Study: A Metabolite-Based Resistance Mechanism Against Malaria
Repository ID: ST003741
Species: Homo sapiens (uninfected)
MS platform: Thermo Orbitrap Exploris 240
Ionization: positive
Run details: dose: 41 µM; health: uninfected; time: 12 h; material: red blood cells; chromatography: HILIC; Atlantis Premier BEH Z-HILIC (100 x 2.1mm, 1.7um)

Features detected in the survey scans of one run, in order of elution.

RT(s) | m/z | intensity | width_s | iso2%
1 | 74.0955 | 2.7e5 | 1 | -
2 | 85.0758 | 4.4e5 | 3 | -
2 | 98.0710 | 1.1e5 | 3 | -
2 | 124.0867 | 5.2e4 | 3 | -
3 | 74.0978 | 7.5e4 | 3 | -
7 | 194.1172 | 2.1e5 | 30 | -
9 | 393.3385 | 1.2e5 | 38 | -
38 | 194.1172 | 1.9e5 | 9 | -
41 | 662.5063 | 2.8e5 | 4 | -
42 | 565.1005 | 6.6e5 | 5 | -
42 | 64.2168 | 6.1e5 | 5 | -
42 | 662.1711 | 6.0e5 | 5 | -
42 | 80.3396 | 5.6e5 | 6 | -
42 | 83.5084 | 5.0e5 | 5 | -
42 | 83.5642 | 4.4e5 | 4 | -
42 | 700.8659 | 3.8e5 | 3 | -
42 | 681.1839 | 3.4e5 | 4 | -
42 | 86.7887 | 3.2e5 | 4 | -
42 | 681.8527 | 2.2e5 | 4 | -
43 | 647.4569 | 4.6e5 | 6 | -
43 | 60.9923 | 4.2e5 | 4 | -
43 | 539.9121 | 4.1e5 | 6 | -
43 | 554.1748 | 4.0e5 | 4 | -
43 | 714.0371 | 3.3e5 | 5 | -
43 | 566.4618 | 2.9e5 | 6 | -
43 | 569.4324 | 2.8e5 | 7 | -
43 | 685.5174 | 2.7e5 | 5 | -
43 | 534.0515 | 2.7e5 | 6 | -
43 | 597.9535 | 2.6e5 | 7 | -
43 | 596.4725 | 2.0e5 | 7 | -
43 | 743.0555 | 1.9e5 | 3 | -
44 | 527.4018 | 6.7e5 | 6 | -
44 | 406.3884 | 6.1e5 | 6 | -
44 | 594.4568 | 6.0e5 | 5 | -
44 | 656.4941 | 5.8e5 | 6 | -
44 | 494.4044 | 5.4e5 | 6 | -
44 | 449.3822 | 4.9e5 | 5 | -
44 | 538.4304 | 4.5e5 | 6 | -
44 | 505.3891 | 4.5e5 | 7 | -
44 | 563.0673 | 4.2e5 | 6 | -
